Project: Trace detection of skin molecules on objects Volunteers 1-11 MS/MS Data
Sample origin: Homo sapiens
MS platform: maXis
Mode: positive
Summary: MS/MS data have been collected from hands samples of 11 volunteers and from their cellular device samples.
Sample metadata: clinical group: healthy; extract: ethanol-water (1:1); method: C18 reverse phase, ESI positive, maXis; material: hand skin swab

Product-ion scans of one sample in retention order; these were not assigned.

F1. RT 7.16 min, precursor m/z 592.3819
mass_to_charge: [347.178,359.266,421.261,437.257,478.790,507.585,548.337,553.081,553.348,589.380,589.393,589.423,590.338,592.380]
ab: [714,495,495,476,561,476,999,542,619,628,970,657,790,733]

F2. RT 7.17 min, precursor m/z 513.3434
mass_to_charge: [85.096,115.102,158.969,165.082,177.115,330.247,448.293,454.797,467.391,482.142,510.385,511.291,511.343,513.340]
ab: [239,239,258,278,258,368,253,248,278,248,248,258,318,999]

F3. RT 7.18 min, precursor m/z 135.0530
mass_to_charge: [91.917,101.020,106.065,115.966,116.964,123.051,135.053]
ab: [121,56,119,116,71,149,999]

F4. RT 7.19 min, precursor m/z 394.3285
mass_to_charge: [161.092,195.060,198.085,267.167,268.259,277.226,285.170,287.172,303.174,331.177,351.158,352.382,372.171,394.328]
ab: [87,78,78,112,83,87,159,78,99,87,126,76,99,999]

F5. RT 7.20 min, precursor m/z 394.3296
mass_to_charge: [109.064,123.007,135.061,139.841,202.159,248.157,303.179,321.194,331.175,353.170,359.719,377.365,392.293,394.329]
ab: [73,74,106,74,67,69,99,71,73,67,76,80,71,999]

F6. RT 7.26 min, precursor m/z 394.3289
mass_to_charge: [89.059,110.128,116.069,133.088,179.141,220.959,279.303,296.183,332.318,347.290,370.370,378.344,391.765,394.328]
ab: [228,173,145,240,201,177,157,189,181,145,165,138,271,999]

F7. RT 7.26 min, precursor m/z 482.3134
mass_to_charge: [90.060,133.076,146.119,149.126,151.112,272.902,317.675,382.673,444.229,479.239,479.343,480.310,480.326,482.313]
ab: [252,242,282,272,247,297,262,272,237,321,326,262,232,999]

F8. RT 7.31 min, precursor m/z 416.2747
mass_to_charge: [107.069,117.095,135.103,135.121,161.100,188.104,201.165,217.223,263.124,311.196,311.305,335.220,371.239,416.274]
ab: [236,184,188,253,192,232,188,175,208,196,216,179,184,999]

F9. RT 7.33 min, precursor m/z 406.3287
mass_to_charge: [99.112,109.103,149.025,163.103,233.070,265.135,326.330,339.132,355.810,360.322,361.330,373.310,389.759,406.326]
ab: [67,76,66,59,83,67,70,80,84,198,112,64,69,999]

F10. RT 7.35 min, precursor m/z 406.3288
mass_to_charge: [137.128,140.038,173.073,177.110,307.169,311.298,326.301,337.822,360.322,361.328,382.704,391.193,404.323,406.331]
ab: [109,340,102,104,148,176,99,109,435,118,130,118,109,999]

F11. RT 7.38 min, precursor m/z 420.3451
mass_to_charge: [90.987,98.965,121.106,134.999,215.170,281.250,311.185,312.686,340.307,340.774,378.324,410.287,414.026,420.344]
ab: [163,153,150,135,128,147,147,175,169,172,132,144,160,999]

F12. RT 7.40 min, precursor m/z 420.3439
mass_to_charge: [109.097,251.095,269.227,271.238,281.110,293.172,353.259,355.248,359.308,361.271,386.308,390.258,418.316,420.345]
ab: [85,85,78,66,66,81,63,61,61,86,71,81,75,999]

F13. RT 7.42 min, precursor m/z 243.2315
mass_to_charge: [85.105,87.045,103.078,111.080,111.115,117.089,121.100,125.094,131.119,163.148,164.153,205.194,214.158,243.232]
ab: [211,215,260,225,157,171,245,211,250,245,196,206,186,999]

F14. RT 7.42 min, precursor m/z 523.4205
mass_to_charge: [111.115,133.086,140.065,177.113,181.052,221.133,237.156,285.314,299.189,303.217,327.206,385.249,481.304,523.414]
ab: [204,497,209,595,222,240,298,231,235,218,364,218,204,999]

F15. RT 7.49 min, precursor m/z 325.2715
mass_to_charge: [87.084,90.980,117.915,165.133,173.136,177.963,217.950,228.878,299.179,303.203,305.302,307.262,325.270]
ab: [57,70,9,40,52,73,80,63,63,65,65,42,999]

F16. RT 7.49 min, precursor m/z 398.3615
mass_to_charge: [98.101,116.104,117.033,123.124,134.118,135.124,176.980,185.145,266.146,287.221,365.209,380.356,381.033,398.364]
ab: [383,404,312,354,999,333,333,397,319,361,319,850,333,864]

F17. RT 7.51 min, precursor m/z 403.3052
mass_to_charge: [76.910,100.118,109.024,156.954,171.138,172.141,295.119,303.241,346.160,358.302,360.323,383.420,387.207,403.307]
ab: [29,28,25,32,999,174,28,28,25,26,63,27,26,25]

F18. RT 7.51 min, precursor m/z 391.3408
mass_to_charge: [90.979,97.102,149.024,150.028,155.177,177.110,195.121,241.281,296.330,326.290,328.175,377.311,389.684,391.341]
ab: [448,379,456,379,405,758,620,379,465,388,413,405,405,999]

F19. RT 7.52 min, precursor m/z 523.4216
mass_to_charge: [89.059,120.064,199.120,232.142,241.251,250.906,285.279,327.196,328.197,329.299,344.253,417.242,489.317,503.297]
ab: [689,872,858,887,675,661,999,844,704,999,746,717,816,675]

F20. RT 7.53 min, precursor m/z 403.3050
mass_to_charge: [75.979,99.128,127.117,154.999,170.103,171.139,172.140,173.144,226.216,319.194,326.214,337.222,358.304,360.322]
ab: [23,25,25,25,27,999,221,33,29,23,24,26,25,34]

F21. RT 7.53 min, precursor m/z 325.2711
mass_to_charge: [120.154,126.103,149.128,186.226,193.120,193.167,229.106,255.133,271.280,285.276,314.986,321.155,323.258,325.273]
ab: [91,65,57,53,59,50,51,51,60,73,87,81,56,999]

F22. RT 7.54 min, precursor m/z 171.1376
mass_to_charge: [101.058,113.069,148.975,171.138]
ab: [204,179,252,999]

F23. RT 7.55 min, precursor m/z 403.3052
mass_to_charge: [99.118,124.831,127.108,171.138,172.140,173.130,177.131,277.212,303.782,325.206,334.180,345.228,401.303,401.416]
ab: [33,30,31,999,202,24,21,29,27,23,24,24,25,28]

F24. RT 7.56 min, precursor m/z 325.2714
mass_to_charge: [107.083,127.005,159.137,224.139,237.187,237.230,238.223,250.119,263.840,271.097,281.307,285.291,304.333,325.271]
ab: [74,117,128,139,81,85,110,81,79,67,99,74,115,999]

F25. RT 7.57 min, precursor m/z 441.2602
mass_to_charge: [89.058,99.118,135.114,229.199,257.250,269.224,274.975,287.077,294.286,357.245,361.305,439.329,439.409,441.262]
ab: [303,278,335,303,285,341,272,303,291,392,303,588,335,999]

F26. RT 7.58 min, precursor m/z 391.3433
mass_to_charge: [107.073,125.131,133.085,135.052,141.161,147.109,151.099,195.118,210.995,249.195,251.049,307.195,389.252,391.342]
ab: [309,309,285,285,297,351,321,315,303,291,315,410,303,999]

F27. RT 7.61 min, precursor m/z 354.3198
mass_to_charge: [113.080,147.087,151.148,199.165,201.953,205.188,291.264,301.298,314.203,314.284,331.310,331.752,352.173,354.316]
ab: [321,350,372,387,335,299,321,372,328,379,999,365,350,547]

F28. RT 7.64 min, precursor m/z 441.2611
mass_to_charge: [85.102,119.099,161.075,254.152,306.739,311.253,329.246,331.227,353.088,363.854,408.951,420.266,439.326,441.267]
ab: [130,133,176,166,146,169,156,127,127,163,179,133,277,999]

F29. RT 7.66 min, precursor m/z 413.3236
mass_to_charge: [107.067,121.098,220.941,233.128,242.212,270.235,301.138,315.287,345.235,372.160,395.173,411.202,411.301,413.329]
ab: [181,150,174,150,212,174,185,181,185,139,154,177,158,999]

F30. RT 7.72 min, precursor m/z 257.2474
mass_to_charge: [83.085,85.103,103.075,118.096,125.096,131.113,132.110,135.117,153.125,157.126,215.206,235.115,243.725,257.248]
ab: [84,99,128,76,93,76,77,76,76,72,76,88,76,999]

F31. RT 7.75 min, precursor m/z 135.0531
mass_to_charge: [115.965,135.055]
ab: [160,999]

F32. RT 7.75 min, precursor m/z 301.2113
mass_to_charge: [174.161,216.927,240.248,253.959,257.247,258.253,259.256,275.262,279.964,299.158,301.209]
ab: [207,197,207,266,153,226,290,138,202,172,999]

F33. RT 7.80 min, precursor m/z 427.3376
mass_to_charge: [158.959,159.119,173.060,231.182,261.269,309.273,324.328,325.335,402.353,407.307,422.348,425.289,425.324,427.338]
ab: [72,107,65,98,71,62,91,103,62,76,69,334,67,999]

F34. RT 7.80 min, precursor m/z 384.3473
mass_to_charge: [97.062,97.106,109.105,128.112,135.115,149.133,241.247,269.234,303.299,316.230,321.317,331.220,338.344,339.346]
ab: [119,108,148,137,110,137,115,115,276,117,208,219,999,310]

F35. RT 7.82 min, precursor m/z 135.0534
mass_to_charge: [134.976,135.053,135.080]
ab: [232,999,192]

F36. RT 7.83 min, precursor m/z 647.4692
mass_to_charge: [151.075,263.120,266.133,301.212,366.240,369.222,407.340,496.326,518.346,561.370,606.880,607.367,626.863,647.465]
ab: [250,236,236,254,245,223,348,232,214,236,232,219,250,999]

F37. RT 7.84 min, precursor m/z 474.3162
mass_to_charge: [89.057,99.122,102.064,188.123,254.139,352.281,362.220,406.326,407.331,463.319,471.365,472.325,472.368,474.316]
ab: [38,41,42,42,40,44,74,49,49,43,204,50,211,999]

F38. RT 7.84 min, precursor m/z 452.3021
mass_to_charge: [102.064,133.084,153.093,199.100,283.262,313.210,318.193,329.687,335.220,339.132,418.319,449.785,450.313,452.304]
ab: [79,61,71,71,67,72,58,81,64,69,61,64,101,999]

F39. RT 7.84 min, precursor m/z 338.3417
mass_to_charge: [95.083,97.102,98.107,99.088,111.117,128.103,177.158,195.174,228.150,248.242,273.177,295.197,321.316,338.341]
ab: [173,177,177,195,170,371,202,202,173,202,188,209,310,999]

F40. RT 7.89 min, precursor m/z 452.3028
mass_to_charge: [80.054,115.043,133.085,172.002,178.986,232.114,270.986,317.930,358.298,413.290,434.346,450.287,450.342,452.303]
ab: [105,143,91,125,105,109,118,91,96,93,100,152,105,999]

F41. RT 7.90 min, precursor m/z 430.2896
mass_to_charge: [90.062,124.079,159.109,226.954,253.265,263.079,338.341,357.335,382.342,409.278,427.333,428.242,428.337,430.288]
ab: [93,83,96,83,79,72,74,77,83,125,84,112,184,999]

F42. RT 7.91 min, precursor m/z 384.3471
mass_to_charge: [97.101,109.101,110.106,114.092,123.118,125.133,139.110,149.132,303.307,321.316,338.343,339.345,340.349,382.301]
ab: [37,51,38,35,42,47,38,45,63,116,999,236,67,41]

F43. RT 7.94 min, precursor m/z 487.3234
mass_to_charge: [109.068,177.112,217.164,340.312,350.216,351.214,412.296,452.304,452.818,453.310,453.661,485.291,485.350,487.324]
ab: [105,96,123,119,109,113,92,148,94,119,109,92,612,999]

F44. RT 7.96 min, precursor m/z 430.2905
mass_to_charge: [113.135,145.015,155.105,177.110,199.125,226.948,308.179,311.295,318.700,319.166,355.330,393.230,393.380,430.291]
ab: [110,103,124,103,93,203,105,91,112,101,99,101,97,999]

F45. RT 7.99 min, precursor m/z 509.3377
mass_to_charge: [83.085,133.088,172.119,221.139,232.132,243.154,245.224,320.172,373.204,439.322,449.240,474.322,475.293,509.333]
ab: [194,322,187,194,241,227,201,201,190,263,209,209,205,999]

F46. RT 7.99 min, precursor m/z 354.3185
mass_to_charge: [75.025,95.086,99.061,151.141,197.171,207.201,215.205,279.239,283.191,295.307,313.283,331.308,338.337,354.315]
ab: [307,307,307,235,295,271,265,229,301,241,247,999,247,367]

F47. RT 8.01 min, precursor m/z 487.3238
mass_to_charge: [201.058,225.093,233.112,262.176,313.188,315.113,420.293,443.278,452.301,476.325,476.824,484.840,485.348,487.322]
ab: [141,148,162,152,138,152,162,186,127,155,145,145,427,999]

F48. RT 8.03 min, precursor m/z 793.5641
mass_to_charge: [206.909,286.144,290.291,360.316,406.329,407.330,408.341,591.826,622.334,722.284,749.802,777.923,791.539,793.561]
ab: [38,47,44,65,196,83,56,44,39,40,45,40,93,999]

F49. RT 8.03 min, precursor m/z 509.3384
mass_to_charge: [119.081,226.955,254.145,255.206,287.168,371.151,373.707,374.896,443.798,499.337,499.871,507.400,507.432,509.336]
ab: [114,99,121,109,119,109,121,104,97,131,107,104,112,999]

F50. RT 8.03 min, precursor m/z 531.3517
mass_to_charge: [144.076,188.098,217.193,250.176,257.148,311.295,331.167,511.027,513.385,514.292,520.874,528.876,529.407,531.348]
ab: [41,52,43,38,41,38,43,46,39,44,43,37,999,280]

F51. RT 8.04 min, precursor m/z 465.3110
mass_to_charge: [135.054,150.123,151.057,182.994,199.142,206.989,266.080,340.224,376.292,383.279,418.331,449.919,463.297,465.314]
ab: [158,180,173,154,222,146,165,165,161,195,176,188,304,999]

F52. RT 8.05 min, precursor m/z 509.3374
mass_to_charge: [90.972,106.947,133.088,136.096,209.006,225.111,304.104,354.888,403.311,426.227,443.228,506.295,507.366,509.337]
ab: [110,113,133,113,110,136,127,144,136,130,133,119,153,999]

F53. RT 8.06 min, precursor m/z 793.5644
mass_to_charge: [102.064,161.115,226.956,360.323,393.301,406.326,406.365,407.328,435.188,515.298,612.564,761.437,791.540,793.563]
ab: [95,84,87,188,80,293,108,212,82,95,121,89,212,999]

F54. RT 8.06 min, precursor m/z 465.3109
mass_to_charge: [85.098,89.058,99.116,109.105,226.947,239.142,296.166,381.293,418.324,419.337,445.358,446.433,463.122,465.317]
ab: [135,244,138,125,106,147,163,125,116,106,125,132,113,999]

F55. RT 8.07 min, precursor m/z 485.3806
mass_to_charge: [131.069,143.108,147.119,177.112,193.126,258.057,260.199,279.040,435.217,439.964,464.518,483.319,483.370,485.380]
ab: [22,34,35,26,24,23,23,24,25,22,29,33,22,999]

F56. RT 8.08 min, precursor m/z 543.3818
mass_to_charge: [83.086,97.102,133.094,177.110,207.070,251.978,354.292,406.332,509.323,524.335,532.317,540.859,541.416,543.389]
ab: [327,271,271,314,265,278,284,284,456,314,271,314,407,999]

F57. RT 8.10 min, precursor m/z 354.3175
mass_to_charge: [77.005,90.974,97.104,99.058,117.071,149.098,248.768,296.926,311.263,331.297,331.773,332.305,349.312,354.314]
ab: [245,257,270,245,270,343,319,300,313,638,368,239,270,999]

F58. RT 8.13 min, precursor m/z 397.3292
mass_to_charge: [90.974,129.992,149.130,161.132,201.117,207.213,255.225,258.959,304.177,352.368,354.277,357.151,395.299,397.329]
ab: [56,73,68,68,62,53,59,56,73,68,59,65,59,999]

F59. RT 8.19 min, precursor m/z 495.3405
mass_to_charge: [90.980,97.103,133.982,158.964,182.084,223.137,226.949,277.183,317.218,434.314,437.990,493.225,493.362,495.344]
ab: [129,92,127,104,111,111,261,92,94,96,134,96,200,999]

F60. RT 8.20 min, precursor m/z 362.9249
mass_to_charge: [90.978,99.120,149.021,158.963,159.971,163.113,198.164,226.950,279.110,343.092,347.976,359.251]
ab: [288,288,207,424,146,257,257,999,197,30,207,177]

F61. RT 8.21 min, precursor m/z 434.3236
mass_to_charge: [90.976,107.083,210.112,216.921,227.955,252.883,252.914,302.159,388.323,406.802,419.380,431.421,432.268,434.327]
ab: [170,166,174,195,129,162,162,137,166,178,145,166,170,999]

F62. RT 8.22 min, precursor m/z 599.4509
mass_to_charge: [113.059,190.240,220.997,226.955,228.141,237.157,314.169,328.853,465.227,508.401,583.593,596.924,597.442,599.449]
ab: [129,143,116,149,132,140,135,146,129,118,143,146,154,999]

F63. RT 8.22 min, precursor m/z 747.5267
mass_to_charge: [158.961,226.955,235.136,363.149,405.924,406.324,427.798,570.716,705.425,709.949,737.876,744.498,747.519,747.529]
ab: [393,619,346,373,326,473,346,340,353,340,386,373,966,999]

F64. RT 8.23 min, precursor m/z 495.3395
mass_to_charge: [90.979,150.852,158.961,174.155,212.984,226.947,321.208,346.197,381.328,430.909,453.377,469.070,493.332,495.335]
ab: [189,172,196,149,149,230,135,172,152,135,165,149,280,999]

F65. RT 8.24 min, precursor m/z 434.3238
mass_to_charge: [89.060,180.001,184.888,197.074,199.179,205.091,243.955,275.269,388.304,388.363,397.362,399.780,432.310,434.325]
ab: [195,170,147,166,144,170,162,162,147,144,147,159,199,999]

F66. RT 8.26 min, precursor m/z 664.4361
mass_to_charge: [81.029,133.082,237.147,254.187,275.120,431.805,527.286,614.747,622.334,627.680,654.438,661.467,661.965,664.434]
ab: [81,100,103,85,81,85,83,85,112,98,85,105,310,999]

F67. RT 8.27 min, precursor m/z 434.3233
mass_to_charge: [148.934,178.997,193.093,195.822,252.882,262.930,333.235,339.216,373.257,388.317,388.358,389.316,432.264,434.324]
ab: [190,264,207,195,201,281,184,184,190,448,230,264,212,999]

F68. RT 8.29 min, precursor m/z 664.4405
mass_to_charge: [117.095,153.049,185.115,399.271,435.342,439.184,461.023,496.134,583.030,654.463,661.452,661.652,662.466,664.438]
ab: [96,76,96,83,76,77,74,83,76,89,180,113,103,999]

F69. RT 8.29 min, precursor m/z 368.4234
mass_to_charge: [118.038,125.098,182.057,194.142,219.185,308.308,320.855,329.241,362.209,364.161,366.152,368.423]
ab: [11,52,59,70,34,105,61,23,57,75,88,999]

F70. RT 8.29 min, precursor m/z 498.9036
mass_to_charge: [135.061,158.965,200.092,226.954,226.986,285.186,362.925,364.928,459.329,495.338,495.839,496.320,496.349,496.812]
ab: [389,999,313,542,511,404,343,313,366,359,450,443,389,336]

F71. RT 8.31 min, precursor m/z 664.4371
mass_to_charge: [121.019,195.102,203.145,226.946,244.166,277.143,384.235,507.267,550.420,592.950,599.404,662.190,662.464,664.435]
ab: [118,92,112,118,100,112,114,92,108,110,203,98,120,999]

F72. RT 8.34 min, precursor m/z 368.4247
mass_to_charge: [81.067,88.108,151.109,184.893,186.042,216.930,241.807,254.876,257.904,268.252,320.855,329.233,350.309,368.423]
ab: [110,69,105,119,14,82,101,91,66,87,107,89,62,999]

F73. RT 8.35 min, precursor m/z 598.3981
mass_to_charge: [157.098,253.284,263.127,461.271,471.182,475.037,526.812,563.006,587.401,595.602,595.908,596.411,596.510,598.398]
ab: [66,56,56,74,61,66,80,60,62,66,88,122,57,999]

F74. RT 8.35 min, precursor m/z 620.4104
mass_to_charge: [132.073,155.098,184.893,239.084,244.045,245.127,268.979,337.102,525.302,554.379,554.876,555.377,608.152,620.406]
ab: [242,209,221,328,201,205,225,197,221,225,221,221,250,999]

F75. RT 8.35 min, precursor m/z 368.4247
mass_to_charge: [83.083,111.044,123.095,233.048,236.816,318.661,321.251,329.235,341.112,349.342,351.897,366.377,368.425]
ab: [67,53,78,78,11,67,11,202,57,55,59,90,999]

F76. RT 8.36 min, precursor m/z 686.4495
mass_to_charge: [166.096,186.126,242.918,272.172,277.169,284.270,315.170,533.337,683.033,683.424,683.970,684.441,684.473,686.449]
ab: [94,129,97,112,110,107,125,97,119,110,290,101,237,999]

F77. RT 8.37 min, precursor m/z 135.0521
mass_to_charge: [117.966,123.968,124.039,128.974,135.053]
ab: [114,60,111,114,999]

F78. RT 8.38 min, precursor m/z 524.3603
mass_to_charge: [116.114,177.118,214.150,244.182,254.159,259.164,272.189,325.270,395.228,488.825,513.859,522.411,522.604,524.362]
ab: [92,118,89,94,98,94,112,92,116,85,100,98,125,999]

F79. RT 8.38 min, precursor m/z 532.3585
mass_to_charge: [97.097,125.096,172.960,191.064,336.270,384.235,463.371,495.160,522.375,529.817,529.884,530.363,530.843,532.358]
ab: [73,95,90,81,88,99,73,79,132,119,101,97,71,999]

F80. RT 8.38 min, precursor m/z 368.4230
mass_to_charge: [95.088,167.038,285.281,301.184,309.039,345.775,352.322,366.381,366.423,366.781,368.425]
ab: [82,77,89,111,60,89,77,51,82,97,999]

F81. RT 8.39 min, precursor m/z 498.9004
mass_to_charge: [90.976,117.091,149.091,158.964,226.952,299.227,334.733,335.140,352.207,364.275,476.425,479.338,496.375,497.354]
ab: [587,712,612,787,999,512,624,762,500,737,587,587,624,462]

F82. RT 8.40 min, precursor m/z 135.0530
mass_to_charge: [75.030,107.058,113.720,135.056]
ab: [453,330,353,999]

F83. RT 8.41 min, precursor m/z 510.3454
mass_to_charge: [90.978,177.114,185.134,210.112,235.090,243.176,295.225,387.258,479.386,499.341,499.370,507.369,508.381,510.348]
ab: [180,204,204,187,156,299,190,156,194,200,177,231,173,999]

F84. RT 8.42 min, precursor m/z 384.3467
mass_to_charge: [98.105,100.076,109.095,114.093,121.100,180.191,193.245,205.188,225.215,259.171,303.307,321.323,338.343,339.346]
ab: [210,123,117,119,110,107,114,114,130,107,144,110,999,277]

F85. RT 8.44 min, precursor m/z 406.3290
mass_to_charge: [182.838,187.142,294.010,322.861,333.184,341.123,347.193,354.008,360.325,361.316,403.163,404.214,404.320,406.328]
ab: [32,29,22,29,21,22,24,24,143,42,22,20,57,999]

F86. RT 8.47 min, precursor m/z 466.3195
mass_to_charge: [90.976,127.148,164.924,348.316,366.426,395.299,395.350,430.904,455.327,455.834,463.344,464.332,464.810,466.318]
ab: [195,245,177,159,195,177,186,182,263,232,150,154,195,999]

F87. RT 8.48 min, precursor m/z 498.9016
mass_to_charge: [158.961,226.948,227.945,243.095,267.211,268.275,294.942,434.321,434.367,463.255,466.316,467.331,496.839,497.366]
ab: [340,999,223,223,198,254,254,223,208,198,284,228,254,208]

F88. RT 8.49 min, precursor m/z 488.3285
mass_to_charge: [90.980,99.044,155.098,185.118,226.950,251.127,287.155,313.721,338.663,387.195,406.329,485.363,486.394,488.332]
ab: [120,143,178,140,143,164,129,123,152,158,120,123,137,999]

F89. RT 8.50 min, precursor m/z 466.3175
mass_to_charge: [129.985,211.189,253.110,264.820,290.172,343.202,354.322,378.188,395.307,409.305,425.349,464.337,464.352,466.319]
ab: [168,152,204,112,128,204,140,216,124,176,156,140,160,999]

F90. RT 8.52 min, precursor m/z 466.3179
mass_to_charge: [107.960,128.953,210.888,264.933,281.791,343.132,362.928,376.280,418.339,428.822,429.312,460.178,463.362,466.315]
ab: [285,285,311,428,420,302,361,285,311,285,353,327,705,999]

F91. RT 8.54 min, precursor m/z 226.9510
mass_to_charge: [90.976,98.959,116.955,129.970,158.966,161.974,203.803,211.171]
ab: [710,324,298,394,999,245,412,289]
